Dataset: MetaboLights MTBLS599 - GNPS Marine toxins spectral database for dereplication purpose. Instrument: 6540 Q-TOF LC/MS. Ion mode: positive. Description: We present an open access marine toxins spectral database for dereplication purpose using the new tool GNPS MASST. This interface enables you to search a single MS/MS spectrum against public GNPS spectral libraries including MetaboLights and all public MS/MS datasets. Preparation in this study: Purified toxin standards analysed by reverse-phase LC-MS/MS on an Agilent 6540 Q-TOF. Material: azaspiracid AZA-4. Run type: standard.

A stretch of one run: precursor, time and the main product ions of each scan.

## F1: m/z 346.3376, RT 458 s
strong (>30%): 62.9287 67.0540 69.0698 71.0856 81.0695 83.0849 89.0593 95.0853
medium (5-30%): 64.9268 70.0651 73.0279 77.0383 79.0538 85.1009 87.0437 91.0539 97.1003 109.1003 121.1004 123.1158 133.0870 283.2624

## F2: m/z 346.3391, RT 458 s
strong (>30%): 62.9284 67.0538 69.0697 71.0852 81.0695 89.0594 95.0850
medium (5-30%): 60.0445 64.9267 70.0655 73.0281 77.0380 79.0542 83.0849 85.1007 87.0443 91.0530 109.1004 121.1001 133.0862 184.0733 283.2622

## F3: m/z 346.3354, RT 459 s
strong (>30%): 62.9286 67.0536 69.0693 71.0856 81.0699 83.0848 89.0595 95.0847
medium (5-30%): 64.9267 70.0653 71.0482 73.0275 77.0380 79.0541 85.1006 87.0435 91.0536 93.0698 109.1005 123.1164 133.0867 283.2615

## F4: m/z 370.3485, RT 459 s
strong (>30%): 62.9286 67.0539 69.0697 71.0854 81.0692 89.0594 95.0847
medium (5-30%): 60.0448 64.9267 70.0650 71.0490 73.0280 77.0382 79.0536 83.0851 85.1009 87.0438 91.0538 97.1012 109.1003 133.0867 283.2620

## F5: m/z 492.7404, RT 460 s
strong (>30%): 62.9286 67.0541 69.0698 71.0488 71.0851 81.0698 89.0594 95.0850 197.0802
medium (5-30%): 60.0805 64.9268 70.0653 77.0383 79.0536 83.0848 85.1005 87.0438 91.0535 93.0692 109.1006 121.1001 133.0861

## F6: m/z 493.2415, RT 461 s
strong (>30%): 62.9287 67.0542 69.0699 71.0487 71.0852 81.0690 83.0852 89.0596 95.0850 197.0804
medium (5-30%): 60.0447 64.9266 70.0648 79.0538 85.1006 87.0434 91.0535 93.0690 97.1008 109.0276 109.1010 133.0854

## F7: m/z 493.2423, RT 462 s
strong (>30%): 62.9288 67.0540 69.0695 71.0486 71.0854 81.0694 83.0852 89.0594 95.0851 197.0803
medium (5-30%): 64.9268 73.0283 77.0382 79.0539 85.1006 87.0433 91.0532 93.0694 97.1006 109.1009 123.0795 133.0849

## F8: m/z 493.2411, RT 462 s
strong (>30%): 62.9287 67.0537 69.0697 71.0488 71.0852 81.0695 89.0594 95.0847 197.0802
medium (5-30%): 60.0443 60.0805 64.9266 70.0651 73.0280 83.0849 85.1009 87.0439 91.0540 107.0853 109.1003 133.0865 184.0728

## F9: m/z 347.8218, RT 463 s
strong (>30%): 62.9286 67.0536 69.0694 71.0854 81.0697 89.0594 95.0851
medium (5-30%): 64.9268 70.0650 71.0489 73.0280 77.0377 79.0537 83.0855 85.1007 87.0437 91.0541 97.1008 109.1009 133.0868 184.0727 197.0803

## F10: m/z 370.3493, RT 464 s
strong (>30%): 62.9287 67.0540 69.0697 71.0853 81.0691 89.0594 95.0852
medium (5-30%): 64.9271 71.0487 73.0278 77.0380 79.0539 83.0851 85.1010 87.0437 91.0541 93.0694 97.1007 107.0846 109.1008 133.0870 184.0725

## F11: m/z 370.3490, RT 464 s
strong (>30%): 62.9286 67.0539 69.0697 71.0852 81.0696 89.0595 95.0852
medium (5-30%): 64.9265 71.0490 73.0282 77.0384 79.0535 83.0850 85.1007 87.0437 91.0541 93.0690 97.1004 109.0999 121.1004 133.0872 184.0728

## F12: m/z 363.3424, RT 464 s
strong (>30%): 62.9285 67.0542 69.0696 71.0854 81.0696 83.0854 85.1006 89.0595 91.0538 95.0851 109.1008 133.0872
medium (5-30%): 64.9268 70.0653 71.0491 77.0381 79.0543 87.0437 93.0693 121.1003 184.0725 283.2624

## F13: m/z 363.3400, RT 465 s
strong (>30%): 62.9288 67.0538 69.0699 71.0853 81.0697 83.0852 89.0593 95.0848
medium (5-30%): 60.0444 64.9266 70.0656 71.0489 77.0383 79.0532 85.1009 87.0438 91.0541 93.0695 97.1012 109.1004 133.0852 184.0720

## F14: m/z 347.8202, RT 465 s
strong (>30%): 62.9286 67.0541 69.0698 71.0851 81.0696 83.0851 85.1009 89.0594 95.0850 133.0860
medium (5-30%): 60.0443 64.9265 70.0651 71.0486 73.0280 77.0379 79.0538 87.0438 91.0539 93.0694 109.1003 184.0732

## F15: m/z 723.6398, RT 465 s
strong (>30%): 62.9286 67.0543 69.0697 71.0852 81.0696 83.0852 89.0596 95.0847
medium (5-30%): 64.9265 70.0648 71.0492 73.0286 77.0380 79.0540 85.1008 87.0436 91.0537 93.0694 97.1007 109.1010 121.1001 184.0728

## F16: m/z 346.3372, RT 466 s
strong (>30%): 62.9286 67.0538 69.0698 71.0851 81.0696 89.0595 95.0846
medium (5-30%): 60.0805 64.9267 70.0654 73.0281 77.0383 79.0540 83.0850 85.1009 87.0432 91.0538 93.0689 97.1009 107.0853 109.1009 133.0854

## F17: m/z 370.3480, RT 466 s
strong (>30%): 62.9285 67.0537 69.0696 71.0854 81.0691 89.0593 95.0845
medium (5-30%): 64.9266 70.0654 71.0492 73.0281 77.0380 79.0537 83.0856 85.1009 87.0443 91.0538 93.0693 97.1006 109.1011 133.0863 184.0725

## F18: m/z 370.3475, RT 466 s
strong (>30%): 62.9287 67.0541 69.0693 71.0851 81.0693 85.1007 89.0594 95.0850
medium (5-30%): 64.9270 70.0648 71.0488 73.0285 79.0542 83.0849 87.0433 91.0542 93.0694 97.1004 107.0852 109.1004 133.0859 184.0723

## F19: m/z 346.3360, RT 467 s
strong (>30%): 62.9286 67.0539 69.0697 71.0851 81.0694 83.0849 89.0595 95.0848
medium (5-30%): 64.9266 70.0654 71.0488 73.0287 77.0383 79.0543 85.1004 87.0436 91.0538 93.0695 109.1008 123.0799 133.0859 184.0722

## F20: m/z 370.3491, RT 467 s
strong (>30%): 62.9287 64.9269 67.0538 69.0692 71.0850 81.0694 83.0849 89.0592 95.0849 109.1002
medium (5-30%): 60.0801 70.0653 71.0491 73.0282 77.0378 79.0539 85.1009 87.0434 91.0540 107.0844 133.0854 184.0723

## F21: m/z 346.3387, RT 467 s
strong (>30%): 62.9286 64.9268 67.0537 69.0693 71.0852 81.0691 83.0854 89.0594 95.0849
medium (5-30%): 70.0655 71.0493 73.0284 77.0378 85.1005 87.0441 91.0538 97.1002 107.0844 109.1011 133.0868 184.0725 283.2623

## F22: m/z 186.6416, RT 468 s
strong (>30%): 62.9224 67.0470 69.0629 71.0782 81.0613 89.0503 95.0756
medium (5-30%): 64.9205 70.0578 73.0207 77.0304 79.0460 83.0767 85.0917 87.0350 91.0445 93.0598 97.0548 97.0911 109.0891 133.0731 184.0538

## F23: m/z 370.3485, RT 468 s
strong (>30%): 62.9286 67.0538 69.0698 71.0851 81.0697 83.0851 89.0592 95.0844
medium (5-30%): 64.9270 70.0650 73.0278 77.0386 79.0542 85.1008 87.0432 91.0536 97.0643 97.1008 107.0849 109.1008 121.0999 184.0728

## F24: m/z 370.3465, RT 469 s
strong (>30%): 62.9288 67.0539 69.0697 71.0851 81.0693 83.0850 89.0593 95.0855
medium (5-30%): 64.9266 70.0646 73.0282 77.0379 79.0536 85.1011 87.0440 91.0539 93.0697 107.0848 109.1006 121.1003 133.0851 184.0722

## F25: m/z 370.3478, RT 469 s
strong (>30%): 62.9288 67.0536 69.0696 71.0854 81.0691 89.0595 95.0853
medium (5-30%): 60.0444 64.9267 70.0647 73.0279 77.0384 79.0541 83.0853 85.1007 87.0437 91.0535 93.0690 97.1012 109.1001 133.0863 184.0726

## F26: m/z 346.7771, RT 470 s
strong (>30%): 62.9225 67.0470 69.0627 71.0784 81.0616 83.0767 89.0506 95.0754
medium (5-30%): 64.9201 70.0584 71.0418 73.0207 77.0304 79.0461 85.0924 87.0347 91.0444 93.0601 97.0911 109.0898 133.0727 184.0546

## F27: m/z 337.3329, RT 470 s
strong (>30%): 62.9288 64.9271 67.0540 69.0698 71.0854 81.0694 83.0851 89.0593 95.0850
medium (5-30%): 60.0451 60.0808 70.0643 73.0279 79.0537 85.1006 87.0439 91.0539 93.0695 97.1009 107.0847 109.1007 123.1162

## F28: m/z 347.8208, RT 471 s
strong (>30%): 62.9287 67.0536 69.0695 71.0853 81.0694 83.0853 89.0595 95.0853
medium (5-30%): 60.0805 64.9271 70.0655 71.0486 73.0281 77.0383 79.0536 85.1006 91.0539 93.0690 97.1008 109.1010 119.0849 133.0852

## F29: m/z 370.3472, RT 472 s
strong (>30%): 62.9286 67.0534 69.0695 71.0854 81.0698 89.0593 95.0847
medium (5-30%): 64.9268 70.0653 73.0284 77.0383 79.0540 83.0851 85.1011 87.0433 91.0543 93.0690 97.1011 107.0846 109.1003 133.0857 184.0725

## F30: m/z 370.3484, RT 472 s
strong (>30%): 62.9285 67.0537 69.0698 71.0850 81.0696 83.0851 89.0595 95.0854
medium (5-30%): 60.0450 64.9268 70.0647 71.0492 73.0280 79.0536 85.1009 87.0439 91.0542 93.0693 97.1003 109.1007 133.0851 184.0722

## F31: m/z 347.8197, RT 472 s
strong (>30%): 62.9286 67.0537 69.0699 71.0856 81.0696 83.0850 89.0593 95.0844
medium (5-30%): 64.9273 70.0653 71.0484 73.0281 77.0385 79.0538 85.1005 87.0434 91.0539 93.0694 109.1007 121.1011 133.0847 184.0723

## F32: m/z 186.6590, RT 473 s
strong (>30%): 62.9285 67.0541 69.0695 71.0853 81.0700 89.0597 95.0852 109.1005
medium (5-30%): 64.9270 70.0650 73.0280 77.0382 79.0540 83.0854 85.1011 91.0537 93.0690 97.0645 105.0685 121.1005 133.0849 184.0727

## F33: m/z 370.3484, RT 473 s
strong (>30%): 62.9288 67.0538 69.0697 71.0852 81.0696 83.0852 89.0593 95.0850
medium (5-30%): 64.9268 70.0652 71.0486 73.0283 79.0536 85.1007 87.0434 91.0544 93.0690 109.1001 121.1002 133.0873 184.0731 283.2621

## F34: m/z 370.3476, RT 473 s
strong (>30%): 62.9283 64.9268 67.0538 69.0700 70.0656 71.0851 81.0697 83.0848 85.1012 89.0593 95.0852 109.1004
medium (5-30%): 77.0379 79.0537 87.0434 91.0542 93.0695 97.1004 107.0847 121.1003 133.0853 184.0724

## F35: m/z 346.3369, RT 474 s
strong (>30%): 62.9285 67.0537 69.0699 71.0853 81.0696 89.0592 95.0848 109.1002
medium (5-30%): 64.9268 70.0658 71.0492 73.0280 77.0382 83.0849 85.1003 87.0443 91.0539 93.0687 97.1008 107.0844 133.0861 184.0721

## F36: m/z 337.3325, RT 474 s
strong (>30%): 62.9286 67.0541 69.0698 71.0854 81.0695 83.0849 89.0595 91.0536 95.0851 109.0997
medium (5-30%): 60.0805 64.9272 70.0655 73.0279 77.0382 79.0539 85.1009 87.0438 93.0696 97.1002 133.0849 184.0717

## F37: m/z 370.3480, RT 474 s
strong (>30%): 62.9286 67.0535 69.0695 71.0850 81.0696 83.0850 89.0592 95.0852
medium (5-30%): 64.9268 70.0648 73.0284 77.0380 79.0536 85.1002 87.0437 91.0538 93.0687 97.1004 109.1008 123.0802 133.0861 184.0725

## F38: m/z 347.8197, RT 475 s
strong (>30%): 62.9286 67.0536 69.0696 71.0852 81.0697 89.0595 95.0852
medium (5-30%): 64.9266 70.0651 71.0491 73.0278 77.0377 79.0538 83.0852 85.1008 87.0436 91.0536 93.0694 97.1012 109.1004 133.0869 184.0724

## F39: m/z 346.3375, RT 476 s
strong (>30%): 62.9285 67.0540 69.0695 70.0654 71.0851 81.0694 89.0592 95.0853 109.1008
medium (5-30%): 64.9267 73.0283 77.0384 79.0539 83.0847 85.1010 87.0434 91.0538 93.0690 97.1006 107.0843 133.0856 184.0733

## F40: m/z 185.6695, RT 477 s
strong (>30%): 62.9287 67.0532 69.0695 71.0852 81.0699 83.0852 89.0595 95.0849
medium (5-30%): 60.0802 64.9268 70.0651 71.0483 73.0282 77.0381 85.1006 87.0436 91.0538 93.0695 97.1006 109.1008 121.1002 133.0856

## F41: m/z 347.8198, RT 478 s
strong (>30%): 62.9287 67.0537 69.0696 71.0853 73.0281 81.0696 83.0853 89.0593 95.0848 109.1008 133.0855
medium (5-30%): 64.9267 70.0651 71.0489 77.0381 79.0543 85.1005 87.0433 91.0537 93.0698 97.1010 121.1002

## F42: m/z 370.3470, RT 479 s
strong (>30%): 62.9287 67.0540 69.0699 71.0851 73.0282 81.0699 83.0854 89.0594 95.0851 109.1007
medium (5-30%): 64.9266 70.0658 71.0488 77.0383 79.0537 85.1006 87.0441 91.0540 93.0690 121.1003 133.0847 184.0728

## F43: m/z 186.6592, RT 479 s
strong (>30%): 62.9286 67.0538 69.0694 71.0853 81.0695 83.0854 89.0596 91.0539 95.0849 184.0732
medium (5-30%): 64.9268 70.0653 71.0487 73.0279 77.0381 79.0539 85.1009 87.0437 93.0691 97.1008 107.0846 109.1005

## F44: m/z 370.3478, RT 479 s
strong (>30%): 62.9285 64.9267 67.0537 69.0693 71.0853 81.0696 83.0847 89.0595 95.0849 109.1008
medium (5-30%): 70.0653 71.0486 73.0283 77.0383 79.0538 85.1011 87.0435 91.0539 93.0689 121.1007 133.0848 184.0723

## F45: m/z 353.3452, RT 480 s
strong (>30%): 62.9289 67.0539 69.0696 71.0851 81.0696 83.0847 89.0596 95.0851
medium (5-30%): 64.9270 70.0652 71.0485 73.0280 77.0380 79.0537 85.1007 87.0436 91.0543 93.0695 97.0651 107.0853 109.1001 184.0725

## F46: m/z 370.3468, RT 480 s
strong (>30%): 62.9286 64.9270 67.0537 69.0697 71.0851 73.0280 79.0541 81.0694 83.0850 89.0592 93.0689 95.0851
medium (5-30%): 60.0444 70.0649 71.0489 77.0384 85.1006 91.0536 97.1012 107.0850 109.1007 184.0723

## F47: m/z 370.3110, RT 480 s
strong (>30%): 62.9224 64.9197 67.0472 69.0630 71.0785 73.0207 77.0305 79.0462 81.0616 83.0764 85.0925 89.0506 95.0754 109.0899
medium (5-30%): 70.0575 71.0418 73.0390 87.0350 91.0452 93.0604 97.0913 121.0883

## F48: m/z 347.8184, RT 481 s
strong (>30%): 60.0440 62.9286 67.0540 69.0696 71.0853 81.0698 89.0595 95.0848
medium (5-30%): 64.9266 70.0656 71.0495 73.0280 73.0466 77.0380 79.0542 83.0849 87.0440 91.0543 93.0693 109.1000 133.0851 184.0731

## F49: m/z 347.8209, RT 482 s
strong (>30%): 60.0440 62.9288 64.9266 67.0542 69.0697 71.0856 73.0279 81.0699 83.0853 89.0591 91.0538 95.0850 109.1008
medium (5-30%): 70.0649 71.0484 77.0380 85.1007 87.0438 93.0692 97.1004 123.0793 184.0728

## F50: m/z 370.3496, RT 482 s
strong (>30%): 60.0445 62.9286 67.0539 69.0698 71.0853 81.0697 89.0595 95.0849 109.1005
medium (5-30%): 64.9267 70.0650 71.0491 73.0285 77.0385 79.0539 83.0852 85.1004 87.0432 91.0540 93.0694 133.0856 184.0734

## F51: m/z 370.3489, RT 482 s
strong (>30%): 60.0444 62.9286 64.9267 67.0542 69.0698 71.0485 71.0852 77.0382 79.0538 81.0695 83.0854 87.0439 89.0596 91.0537 95.0848 109.1007
medium (5-30%): 70.0644 73.0286 85.1008 93.0694 133.0848 184.0735

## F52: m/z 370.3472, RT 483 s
strong (>30%): 60.0443 62.9286 67.0537 69.0696 71.0855 81.0698 89.0595 95.0846
medium (5-30%): 64.9265 70.0647 71.0497 73.0286 77.0383 79.0536 83.0853 85.1007 87.0445 91.0540 93.0696 97.1009 109.1008 184.0736

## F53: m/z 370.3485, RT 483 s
strong (>30%): 60.0444 62.9287 67.0544 69.0697 71.0853 81.0693 89.0595 95.0850
medium (5-30%): 64.9269 70.0649 71.0491 77.0383 79.0536 83.0848 85.1008 87.0438 91.0538 93.0692 97.1004 109.1010 133.0881 184.0730

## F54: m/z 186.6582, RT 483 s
strong (>30%): 60.0439 62.9286 64.9266 67.0537 69.0698 71.0852 81.0700 83.0854 89.0593 95.0853
medium (5-30%): 70.0650 71.0481 73.0286 77.0383 79.0538 85.1006 87.0440 91.0538 93.0693 109.0998 133.0848 184.0720

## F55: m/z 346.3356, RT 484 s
strong (>30%): 60.0444 62.9285 64.9266 67.0541 69.0696 71.0493 71.0848 73.0281 79.0537 81.0692 83.0854 89.0593 91.0540 95.0850 107.0848 109.1005
medium (5-30%): 70.0652 77.0382 85.1010 87.0436 133.0850 184.0729

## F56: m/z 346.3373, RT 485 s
strong (>30%): 60.0443 62.9286 64.9268 67.0540 69.0698 71.0851 81.0701 83.0850 87.0442 89.0595 91.0538 95.0853 109.1004
medium (5-30%): 70.0651 71.0486 73.0283 79.0536 85.1009 93.0691 97.1005 121.1005 184.0726

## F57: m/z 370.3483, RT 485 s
strong (>30%): 60.0441 62.9286 64.9271 67.0539 69.0694 71.0849 81.0695 83.0855 89.0593 95.0850
medium (5-30%): 70.0656 71.0491 73.0281 77.0383 79.0539 87.0440 91.0534 93.0696 109.1007 121.1000 133.0870 184.0722

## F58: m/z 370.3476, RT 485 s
strong (>30%): 60.0441 62.9285 67.0536 69.0694 70.0652 71.0849 81.0690 83.0854 87.0436 89.0594 95.0852 133.0869
medium (5-30%): 64.9268 73.0279 79.0536 85.1006 91.0541 93.0692 107.0846 109.1000 121.1007 184.0720

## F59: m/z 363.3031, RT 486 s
strong (>30%): 60.0384 62.9223 64.9205 67.0470 69.0628 71.0782 81.0613 83.0768 89.0504 93.0599 95.0753
medium (5-30%): 70.0580 71.0416 73.0207 77.0301 85.0925 87.0351 91.0446 107.0740 109.0894 133.0727 184.0547

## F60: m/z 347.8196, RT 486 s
strong (>30%): 60.0446 62.9287 64.9269 67.0536 69.0701 71.0853 81.0697 83.0851 89.0595 91.0538 95.0846 109.1001
medium (5-30%): 60.0808 70.0655 71.0485 77.0381 79.0540 85.1010 93.0692 97.1005 121.1004 184.0724

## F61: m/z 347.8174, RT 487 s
strong (>30%): 62.9288 64.9266 67.0537 69.0694 70.0648 71.0850 81.0696 83.0850 89.0591 91.0539 95.0850
medium (5-30%): 60.0442 60.0803 73.0278 77.0376 85.1006 87.0433 93.0693 107.0849 109.1002 133.0856 184.0731

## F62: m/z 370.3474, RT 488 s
strong (>30%): 62.9286 64.9266 67.0538 69.0694 70.0651 71.0853 77.0384 81.0694 83.0851 85.1011 89.0593 91.0535 95.0851 109.1003
medium (5-30%): 60.0437 60.0805 71.0486 73.0282 79.0537 87.0438 133.0849 184.0724

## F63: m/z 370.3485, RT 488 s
strong (>30%): 62.9287 64.9271 67.0541 69.0693 71.0854 81.0695 83.0852 87.0434 89.0593 95.0852 109.1006
medium (5-30%): 70.0653 71.0481 73.0281 77.0383 79.0539 91.0537 93.0693 107.0847 121.1006 133.0845 184.0728
